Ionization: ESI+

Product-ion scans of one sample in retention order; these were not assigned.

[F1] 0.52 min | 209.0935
Vs (> 60 %)	191.0819, 209.0926
M (5–25 %)	121.0415, 163.0931, 192.0841
W (≤ 5 %)	89.0612, 95.0613, 103.0426, 107.0712, 122.0546, 125.0828, 127.0434, 131.0710, 146.0606, 147.0590, 152.0411, 162.0356, 162.0926, 165.0715, 166.1295, 167.0770, 174.0597, 179.0704, 181.0926, 195.1238, 203.8854

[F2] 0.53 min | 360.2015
Vs (> 60 %)	120.0815, 166.0867
S (25–60 %)	195.1227
M (5–25 %)	86.0946, 97.0474, 133.0327, 133.0882, 137.0567, 147.0390, 147.0586, 151.0957, 157.0953, 172.9509, 175.0643, 196.1284, 201.1241, 203.0635, 209.0479, 219.0716, 223.0138, 228.1833, 274.0787, 280.1357, 298.1183, 305.0667, 328.7344, 330.0557
W (≤ 5 %)	123.0445

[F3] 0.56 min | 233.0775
Vs (> 60 %)	233.0786
M (5–25 %)	83.0488, 106.0852, 111.0712, 117.0532, 119.0584, 128.0625, 132.1039, 135.0945, 145.0352, 157.0873, 162.1026, 163.0001, 163.0678, 169.0490, 175.0649, 175.0943, 179.0378, 179.1177, 181.0903, 187.0567, 190.0820, 197.0818, 200.0126, 207.0527, 215.0847, 231.0818
W (≤ 5 %)	125.1044

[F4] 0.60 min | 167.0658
Vs (> 60 %)	120.0794, 167.0666
M (5–25 %)	84.9623, 93.0664, 95.0459, 99.0368, 100.0281, 112.0788, 120.0543, 121.0673, 121.0855, 121.0998, 123.0454, 126.0441, 139.0806, 143.9951, 149.0575, 149.0881, 150.0624, 151.0367

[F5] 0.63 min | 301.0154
Vs (> 60 %)	221.0589
S (25–60 %)	186.0908, 223.0557
M (5–25 %)	157.0808, 185.0829, 204.0329, 222.0643, 301.0162
W (≤ 5 %)	85.0284, 108.0649, 122.0735, 145.0491, 151.0930, 159.0800, 166.0348, 167.0344, 168.0593, 169.0540, 175.0431, 184.0732, 187.1034, 197.0574, 284.1514, 299.1237

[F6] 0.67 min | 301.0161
Vs (> 60 %)	221.0584
S (25–60 %)	186.0893
M (5–25 %)	185.0832, 204.0320, 219.0450, 222.0611, 223.0569, 301.0160
W (≤ 5 %)	169.0605, 187.0928

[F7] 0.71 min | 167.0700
Vs (> 60 %)	167.0688
M (5–25 %)	79.0518, 84.9626, 97.0981, 111.0201, 111.0385, 120.0447, 120.0811, 121.0624, 121.0835, 123.0533, 143.0022, 149.0503, 149.0959
W (≤ 5 %)	85.0303, 88.0486, 96.0416, 119.0485, 121.0144, 128.9900, 150.9735

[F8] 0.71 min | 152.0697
Vs (> 60 %)	152.0709
S (25–60 %)	110.0611
M (5–25 %)	79.0144, 92.0185, 93.0309, 117.0989, 119.0369, 120.0161, 135.0960, 149.0280
W (≤ 5 %)	83.0849, 121.0689, 124.0798, 129.0139, 140.0570, 144.0477

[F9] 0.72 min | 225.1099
Vs (> 60 %)	225.1112
M (5–25 %)	83.0470, 107.0381, 108.0634, 132.0831, 134.0921, 135.0236, 142.0504, 153.0394, 153.9758, 162.0917, 164.0737, 165.0682, 167.0685, 168.0721, 178.0523, 178.0704, 192.0659, 194.0611, 206.0444, 206.1286, 207.0652, 207.1444, 219.0140
W (≤ 5 %)	85.0284, 123.0461, 197.0883, 221.0575

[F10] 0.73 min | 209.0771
Vs (> 60 %)	209.0791
M (5–25 %)	95.0494, 99.0477, 115.0559, 133.0306, 148.0780, 153.0340, 159.0411, 166.0618, 179.0356
W (≤ 5 %)	77.0382, 100.0769, 166.0861, 175.1071, 182.0818

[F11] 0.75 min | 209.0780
Vs (> 60 %)	209.0788
M (5–25 %)	95.0892, 110.9750, 138.0760, 149.0451, 155.0279, 167.0710, 177.0493, 178.0768, 187.0662, 190.7999, 192.0979, 207.1097
W (≤ 5 %)	148.9510, 149.0974, 151.0389

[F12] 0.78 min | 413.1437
Vs (> 60 %)	413.1411
M (5–25 %)	98.0699, 107.0503, 111.0448, 152.0517, 155.0995, 158.0436, 177.0627, 178.0587, 197.0792, 206.0492, 209.0625, 213.1088, 225.0683, 225.1098, 228.1666, 237.0669, 253.1216, 277.0966, 282.1435, 285.0858, 350.1032, 386.2184, 389.9841, 401.1402, 411.1692
W (≤ 5 %)	265.0004, 318.0940

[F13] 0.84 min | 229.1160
Vs (> 60 %)	167.0709
S (25–60 %)	183.1125
M (5–25 %)	84.0458, 123.0448, 168.0727, 169.0882, 193.0854, 211.1070
W (≤ 5 %)	83.0871, 84.0107, 86.0929, 112.0385, 113.0571, 118.0461, 118.0821, 125.0592, 125.0952, 147.0502, 150.0280, 152.1063, 154.0577, 165.0555, 169.0370, 173.0573, 179.0751, 181.0873, 184.0631, 217.0798

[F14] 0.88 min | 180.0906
Vs (> 60 %)	171.0857, 180.0910
M (5–25 %)	91.0298, 109.0392, 118.0456, 124.0496, 125.0974, 127.0605, 128.0647, 138.0290, 143.1092, 145.0766, 159.0321, 162.0782, 164.0760, 165.0477, 177.0483
W (≤ 5 %)	79.0554, 95.0496, 109.1039, 123.0601, 129.0240, 140.0703, 142.0657

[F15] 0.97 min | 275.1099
Vs (> 60 %)	275.1109
W (≤ 5 %)	84.0526, 97.0383, 114.0895, 115.0898, 124.1110, 139.0589, 140.9887, 147.1215, 148.0586, 150.0675, 160.0470, 173.1226, 181.0442, 199.0592, 201.0126, 211.1312, 217.0611, 217.1030, 221.0863, 237.0252, 241.1104, 246.9628, 247.0453, 256.3169, 257.1014, 258.1821, 259.0930

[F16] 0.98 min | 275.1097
Vs (> 60 %)	275.1091
W (≤ 5 %)	107.0531, 112.0780, 114.0903, 115.0971, 118.0461, 121.0647, 127.0005, 139.0534, 139.0740, 142.0661, 143.0784, 150.0499, 157.0816, 160.0273, 163.0436, 169.0820, 171.0308, 188.0320, 196.0801, 199.1159, 203.0241, 211.9641, 217.0999, 239.0825, 241.1053, 257.1343, 259.1210

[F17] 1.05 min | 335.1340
Vs (> 60 %)	127.0399
S (25–60 %)	103.0390
M (5–25 %)	85.0292, 100.0418, 109.0268, 128.0384, 145.0499, 159.0905, 173.0795, 181.0838, 187.0623, 188.0647, 233.0981, 271.0842, 333.1184
W (≤ 5 %)	81.0344, 84.0155, 99.0424, 130.1159, 179.0712, 226.0748, 235.0927, 253.0705, 270.1206, 272.0845, 275.0979, 317.1643, 333.1541

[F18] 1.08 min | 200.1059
Vs (> 60 %)	200.1065
M (5–25 %)	94.0708, 95.0388, 98.9757, 107.0474, 124.9850, 127.0679, 135.0764, 135.1167, 139.1008, 140.0517, 141.0243, 141.0880, 146.9605, 148.0041, 154.0858, 155.0700, 156.0700, 156.1013, 165.0612, 167.0372, 167.0603, 176.0224, 181.0849, 183.0986, 183.1271, 184.1078, 184.1336

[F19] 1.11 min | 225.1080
Vs (> 60 %)	225.1104
M (5–25 %)	84.9608, 99.0075, 111.0803, 114.0924, 123.0085, 123.0351, 139.0724, 144.0250, 151.0793, 155.0280, 161.0776, 162.0502, 164.0264, 164.1076, 168.0389, 173.0817, 186.0874, 207.1014, 208.1546, 209.0771, 209.1108, 213.0322
W (≤ 5 %)	124.0453, 165.1199, 179.1108, 193.0490, 208.0582

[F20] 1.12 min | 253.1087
Vs (> 60 %)	193.0808, 235.1060
S (25–60 %)	194.0891, 236.1128
M (5–25 %)	96.0457, 107.0855, 121.0341, 139.0706, 140.0435, 141.0952, 145.1024, 163.0285, 165.0485, 167.0728, 172.9044, 181.0907, 183.0778, 187.0428, 189.0970, 199.0802, 209.0755, 213.0000, 225.9984, 226.9199, 227.0822, 234.0816, 237.1244, 249.9628

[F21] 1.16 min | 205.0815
Vs (> 60 %)	205.0821
M (5–25 %)	147.0437, 188.0749
W (≤ 5 %)	84.9604, 101.0219, 115.0207, 117.0629, 118.0483, 128.0216, 144.0755, 146.0568, 148.0372, 156.0436, 159.0150, 163.0398, 171.0430, 172.9475, 178.9108, 182.0537, 186.0522, 186.1112, 193.0602, 195.0415, 201.0436

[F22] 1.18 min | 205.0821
Vs (> 60 %)	205.0836
M (5–25 %)	147.0444, 188.0708
W (≤ 5 %)	107.0749, 118.0625, 127.0786, 143.0776, 146.0632, 147.0825, 148.0361, 158.1192, 164.0608, 168.0282, 169.0869, 170.0876, 172.1317, 178.8766, 183.2356, 187.0698, 189.1324, 195.0702

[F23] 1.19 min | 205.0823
Vs (> 60 %)	205.0834
M (5–25 %)	147.0411, 188.0693
W (≤ 5 %)	87.0808, 112.9891, 113.0912, 117.0567, 118.0764, 129.0234, 132.0420, 132.0684, 143.0690, 146.0583, 147.1196, 149.0506, 151.0800, 153.0899, 155.0443, 158.0288, 169.0450, 169.0883, 170.0565, 181.0005, 181.0334, 185.0446, 189.1106, 194.0477, 196.0507

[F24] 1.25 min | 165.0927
Vs (> 60 %)	123.0803
M (5–25 %)	79.0562, 95.0846, 120.0784, 121.1039, 122.0782, 144.0044, 165.0921
W (≤ 5 %)	105.0340, 109.0688, 121.0659, 124.0821, 148.1116

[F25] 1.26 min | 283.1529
Vs (> 60 %)	283.1504
M (5–25 %)	95.0874, 117.0688, 123.0687, 129.0453, 136.0716, 150.0926, 153.0910, 159.0897, 160.0568, 165.0819, 179.0965, 184.0756, 191.0830, 202.0815, 207.0950, 224.1114, 225.0754, 231.0473, 247.9264, 248.1697, 251.1282, 253.1160, 261.0456, 262.0681, 265.1462, 267.1108, 274.0906

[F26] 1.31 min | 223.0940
Vs (> 60 %)	223.0946
W (≤ 5 %)	87.0797, 111.0375, 120.0815, 121.0665, 133.0279, 137.0968, 143.0191, 147.0484, 156.0529, 160.0592, 161.0479, 161.0980, 170.0073, 172.0563, 174.0545, 177.0934, 177.1286, 179.1092, 187.1119, 195.1035, 197.0663, 198.9599, 201.0267, 203.0558, 207.1367, 208.0480, 213.0838

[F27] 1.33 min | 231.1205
Vs (> 60 %)	231.1205
M (5–25 %)	89.0596, 96.0890, 97.0630, 119.0870, 121.0632, 131.0111, 152.0826, 155.1433, 169.0441, 183.0562, 184.0531, 195.0627, 195.1024, 205.0884, 213.0802
W (≤ 5 %)	191.0373, 195.1334, 214.1101

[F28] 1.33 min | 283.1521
Vs (> 60 %)	283.1496
M (5–25 %)	97.0644, 111.0771, 114.9608, 118.0500, 120.0670, 125.0564, 131.0485, 142.0808, 146.0618, 176.0766, 177.0098, 181.0880, 182.0426, 185.0289, 198.9558, 207.0728, 208.9690, 219.1160, 224.0767, 225.0216, 229.0797, 231.0452, 231.1317, 243.0387, 257.0658, 262.0894, 263.1029

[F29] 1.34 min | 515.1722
Vs (> 60 %)	515.1740
M (5–25 %)	149.0952, 167.1161, 178.0741, 181.0393, 183.1012, 188.0831, 208.0864, 210.1212, 211.1002, 227.0955, 254.1073, 259.0879, 269.1446, 277.1507, 291.1488, 308.0683, 310.1466, 314.1626, 322.0169, 337.1389, 338.1310, 339.1408, 427.1577, 429.2368, 440.2845, 454.1111, 469.1662

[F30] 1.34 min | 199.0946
Vs (> 60 %)	199.0941
M (5–25 %)	83.0459, 86.0606, 115.0755, 123.0811, 124.0469, 132.0594, 135.0477, 142.0508, 175.0158, 181.0817, 182.1614, 183.1013, 183.9114, 186.0240, 187.0763, 191.0265, 192.0918
W (≤ 5 %)	95.0513, 112.0738, 135.0828, 142.0815, 152.9543, 165.0896, 167.0656, 170.0399, 171.0379, 171.0928

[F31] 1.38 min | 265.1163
Vs (> 60 %)	265.1147
M (5–25 %)	109.0968, 113.0918, 115.0770, 133.0798, 140.0448, 147.0657, 149.0935, 157.0534, 166.0334, 174.0427, 174.0648, 178.0556, 185.1195, 188.0637, 192.0744, 208.0898, 214.9746, 217.0832, 218.0588, 218.1123, 222.0831, 229.1077, 246.1404, 248.1034, 249.1294, 257.0715, 263.1335

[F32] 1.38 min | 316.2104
Vs (> 60 %)	316.2137
M (5–25 %)	89.0603, 91.0706, 123.1185, 127.0714, 149.0596, 156.0758, 157.0862, 159.0718, 161.0589, 169.1334, 171.0337, 181.0853, 183.0981, 187.0969, 216.1242, 221.0629, 226.0772, 235.0752, 244.0304, 245.2250, 248.0336, 251.1194, 257.0709, 261.0677, 285.1952, 289.0890, 297.1818

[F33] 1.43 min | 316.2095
Vs (> 60 %)	216.1231, 316.2105
M (5–25 %)	87.0447, 88.0475, 91.0425, 115.0400, 123.1192, 127.0406, 129.0260, 132.0859, 159.0715, 178.0415, 179.0660, 184.1585, 192.1195, 207.1133, 215.1032, 217.1256, 221.1530, 239.0629, 250.1169, 254.0547, 257.0763, 261.0193, 269.0936, 285.0059, 300.1862, 314.2173

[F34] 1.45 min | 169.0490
Vs (> 60 %)	169.0510
S (25–60 %)	141.0539
M (5–25 %)	85.0226, 108.0227, 109.0296, 109.0664, 111.0092, 111.0446, 123.0775, 126.0283, 140.0295, 151.0400, 151.0770, 160.0571
W (≤ 5 %)	85.0753, 107.0794, 110.0580, 111.0827, 113.0443, 125.0990, 133.0276, 133.0627, 134.9399, 138.0407, 139.0364, 150.0262, 153.0882

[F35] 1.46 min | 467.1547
Vs (> 60 %)	467.1539
S (25–60 %)	265.1115, 267.1235
M (5–25 %)	154.1182, 155.0706, 181.0499, 183.1039, 223.0897, 225.1172, 232.0932, 255.1276, 265.1518, 270.0478, 299.7425, 304.0779, 305.0930, 355.0694, 377.0310, 405.1619
W (≤ 5 %)	137.0224, 169.0530, 201.0749, 239.0559, 263.1341, 267.0779, 305.1359, 318.0905, 434.1643

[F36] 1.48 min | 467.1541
Vs (> 60 %)	467.1524
S (25–60 %)	267.1162
M (5–25 %)	106.0498, 143.0872, 149.0927, 187.0477, 188.1011, 199.0665, 205.0948, 215.0843, 221.0863, 223.0937, 231.0334, 243.0983, 249.1344, 252.0693, 265.1310, 266.1136, 267.1550, 269.0983, 270.1064, 271.1328, 283.1527, 293.9940, 309.1290, 338.1055, 410.0422, 449.1696

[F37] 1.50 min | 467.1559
Vs (> 60 %)	467.1524
M (5–25 %)	167.1447, 223.0941, 232.0475, 265.1009, 265.1538, 266.1241, 267.1208, 269.0941, 269.1416, 304.0768
W (≤ 5 %)	135.0870, 136.0710, 191.0647, 196.0273, 236.1212, 237.0726, 239.0681, 241.1540, 288.8990, 301.0532, 321.1367, 336.0526, 359.0456, 363.1056, 387.1047, 389.0186, 456.1466

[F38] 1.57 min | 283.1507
Vs (> 60 %)	283.1515
M (5–25 %)	115.0900, 147.0456, 171.0427, 191.0933
W (≤ 5 %)	83.0585, 136.0675, 137.0960, 151.1403, 173.1264, 175.0303, 176.0738, 183.1107, 184.1027, 185.0489, 187.0747, 196.0962, 202.1059, 221.0469, 225.1528, 227.0590, 227.0946, 246.1385, 251.0577, 259.0396, 264.0769, 265.1089, 279.8045

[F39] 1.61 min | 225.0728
Vs (> 60 %)	225.0746
M (5–25 %)	80.0551, 93.0733, 99.0419, 107.0525, 109.0648, 122.0654, 124.0295, 137.0626, 138.0908, 139.0758, 144.0297, 147.0779, 149.0179, 149.0956, 151.0059, 151.0368, 160.9893, 167.0746, 174.0172, 178.9873, 179.0695, 183.0288, 192.0335, 197.1260, 204.0394, 210.0752, 223.0975

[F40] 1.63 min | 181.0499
Vs (> 60 %)	181.0496
M (5–25 %)	84.0795, 85.0258, 95.0485, 113.0277, 121.0707, 137.0643, 139.0891, 145.0627
W (≤ 5 %)	123.0452, 158.9713, 159.9733, 165.0573, 165.0897, 170.0244

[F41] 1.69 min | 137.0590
Vs (> 60 %)	137.0591
M (5–25 %)	113.1409, 126.0417
W (≤ 5 %)	94.0429

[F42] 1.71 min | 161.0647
Vs (> 60 %)	161.0643
M (5–25 %)	139.0523, 148.0567
W (≤ 5 %)	82.0160, 100.0279, 113.0351, 114.0986, 115.0778, 117.0733, 119.0013, 124.9936, 125.0524, 126.0442, 127.0715, 135.0470, 135.0833, 143.0697, 145.0119, 147.0471, 151.0646, 155.0410

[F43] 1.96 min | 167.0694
Vs (> 60 %)	167.0701
M (5–25 %)	78.0478, 102.9695, 123.0822, 124.0519, 134.0325, 151.0376
W (≤ 5 %)	84.9612, 123.1129, 124.0827, 125.0414, 125.9883, 135.0374, 135.8616, 139.1126, 139.9803, 143.9979, 149.0184, 151.0734

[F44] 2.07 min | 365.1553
Vs (> 60 %)	363.1618
S (25–60 %)	365.1573
M (5–25 %)	305.1552

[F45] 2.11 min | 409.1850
Vs (> 60 %)	409.1856
M (5–25 %)	368.2283, 391.1938, 407.1808
W (≤ 5 %)	86.0593, 87.0401, 133.0282, 149.0317, 149.0944, 167.1171, 174.1117, 184.0697, 198.0607, 206.1216, 209.0665, 221.0795, 223.0920, 225.1088, 227.0501, 227.1265, 231.1111, 351.1811, 365.1526, 369.2393, 390.1494, 392.1845, 393.1947, 406.6761

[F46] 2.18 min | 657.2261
Vs (> 60 %)	271.0318
S (25–60 %)	156.0114
M (5–25 %)	157.0136, 272.0328, 273.0292
W (≤ 5 %)	207.1375, 225.1459

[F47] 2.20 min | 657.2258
Vs (> 60 %)	271.0309
S (25–60 %)	156.0114
M (5–25 %)	272.0347, 273.0313
W (≤ 5 %)	108.0426, 157.0177, 158.0071, 207.1366

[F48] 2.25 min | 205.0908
Vs (> 60 %)	205.0911
M (5–25 %)	161.0638, 183.0778
W (≤ 5 %)	89.0657, 95.0861, 119.0041, 122.0390, 125.0913, 126.0445, 139.0513, 143.0033, 144.0781, 145.0172, 147.0475, 147.1162, 149.0276, 149.0603, 151.0750, 153.0463, 163.0273, 163.1091, 164.0376, 184.0767, 185.1007, 186.1181, 189.0393, 190.0597, 201.0208

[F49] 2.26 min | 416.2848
Vs (> 60 %)	371.2290, 416.2849
M (5–25 %)	89.0599, 133.0853, 205.0892, 372.2394, 397.1636
W (≤ 5 %)	99.0373, 99.0794, 152.0762, 153.0720, 167.0699, 173.1171, 175.0309, 177.1122, 193.0882, 204.1306, 210.1006, 233.0452, 249.0387, 251.0573, 265.1026, 269.1263, 283.1753, 309.6976, 335.1978, 381.1501, 401.1632

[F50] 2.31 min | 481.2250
Vs (> 60 %)	481.2261
M (5–25 %)	423.2189
W (≤ 5 %)	85.0300, 108.0561, 133.0894, 151.0381, 185.1542, 225.1067, 251.1254, 253.1413, 255.1237, 257.1178, 266.0830, 281.1396, 282.1454, 291.0911, 295.1165, 313.1042, 323.1459, 325.1172, 329.0626, 391.1969, 394.2143, 433.1612, 443.2047, 478.2367, 479.2458, 479.2825

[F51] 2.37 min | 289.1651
Vs (> 60 %)	289.1622
M (5–25 %)	154.1237, 174.0761, 228.1551, 246.1723
W (≤ 5 %)	109.0982, 119.0889, 128.0740, 132.0328, 137.0924, 150.0686, 159.0885, 171.0107, 171.0990, 177.0872, 180.0973, 185.0679, 190.0630, 203.0806, 208.0617, 219.0307, 242.1758, 245.0595, 247.1650, 252.1133, 252.1601, 271.1642, 276.0717
